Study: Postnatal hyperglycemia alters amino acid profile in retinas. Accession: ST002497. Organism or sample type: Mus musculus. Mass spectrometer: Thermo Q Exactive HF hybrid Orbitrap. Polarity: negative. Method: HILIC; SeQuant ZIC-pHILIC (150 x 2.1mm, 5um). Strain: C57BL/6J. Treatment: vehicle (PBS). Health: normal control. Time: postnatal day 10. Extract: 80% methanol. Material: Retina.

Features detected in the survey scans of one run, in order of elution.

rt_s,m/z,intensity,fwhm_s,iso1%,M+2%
1153,319.0630,1.6e5,22,-,-
1153,185.0898,1.5e5,27,-,-
1155,153.1113,2.7e5,20,-,-
1155,238.8911,1.7e5,20,-,-
1164,318.8576,2.2e5,18,-,-
1210,173.1033,1.9e6,26,6,-
1210,172.9569,8.6e5,345,-,-
1210,195.0854,2.5e5,27,6,-
1210,131.0814,1.6e5,24,6,-
1212,183.1116,6.1e5,26,-,-
1330,156.9420,1.2e5,251,-,-
1368,96.9589,1.6e5,18,-,-
1386,96.9589,1.4e5,31,-,-
1390,146.9648,1.3e5,243,-,-
1415,156.9073,1.1e5,26,20,31
1429,96.9589,1.2e5,83,-,-
1472,367.8814,3.6e5,39,7,-
1472,440.8599,1.5e5,49,6,-
1472,506.8318,1.4e5,43,-,-
1472,824.7260,1.2e5,34,10,5
1474,347.8852,4.4e5,39,-,-
1474,612.7964,1.7e5,39,-,-
1475,144.9742,2.9e6,35,2,1
1475,166.9561,1.7e6,22,2,1
1475,96.9870,2.2e5,22,-,-
1475,272.9212,1.6e5,25,5,-
1477,100.9843,8.7e6,32,1,1
1477,122.9663,1.8e6,24,-,-
1477,184.9669,1.6e6,25,2,1
1477,188.9383,1.5e6,22,2,1
1477,80.0105,6.9e5,28,2,-
1477,334.8957,4.8e5,52,-,-
1477,140.9769,4.1e5,27,-,-
1477,206.9489,2.0e5,24,3,-
1477,268.9239,1.6e5,50,-,-
1478,162.9588,2.8e6,22,1,1
1478,228.9311,1.3e6,27,2,-
1478,400.8673,7.8e5,45,5,-
1478,294.9030,5.9e5,43,3,1
1493,355.8723,1.1e5,10,6,-
1496,416.8415,1.4e5,11,5,5
1497,310.8772,1.3e5,13,4,5
1499,244.9052,2.0e5,13,-,-
1500,204.9123,2.9e5,14,2,6
1505,260.8792,1.2e5,13,-,-
1524,182.9303,3.4e5,51,-,-
1525,161.9515,1.6e5,32,-,-
1527,220.8863,5.8e5,41,-,-
1527,138.9403,2.6e5,53,-,-
1527,436.7730,2.3e5,21,6,33
1528,260.9050,9.0e5,24,3,14
1528,336.8169,6.4e5,21,4,27
1528,298.8609,5.8e5,21,4,24
1528,292.8271,4.0e5,20,3,26
1528,177.9303,3.2e5,21,-,-
1528,398.8172,2.5e5,20,6,27
1528,216.9149,2.3e5,23,-,-
1528,374.7727,1.7e5,21,4,31
1528,156.9124,1.6e5,25,-,-
1528,276.8531,1.4e5,37,-,-
1528,360.8615,1.2e5,21,-,-
1529,116.9582,1.1e7,34,1,7
1529,160.9481,8.8e6,34,-,-
1529,139.9742,5.3e6,30,3,7
1529,236.8604,3.8e6,21,2,20
1529,198.9042,3.7e6,24,2,14
1529,95.9844,2.5e6,32,-,-
1529,154.9142,1.2e6,27,-,-
1529,72.9684,1.1e6,31,-,-
1529,162.9462,6.4e5,32,2,-
1529,119.0003,1.7e5,23,4,8
1531,97.9825,1.6e5,31,-,-
1533,116.9809,1.1e5,8,-,-
1562,260.8793,1.1e5,19,3,15
1569,204.9124,2.1e5,35,2,7
1572,244.9053,1.2e5,47,-,-
1612,96.9589,1.4e5,66,-,-
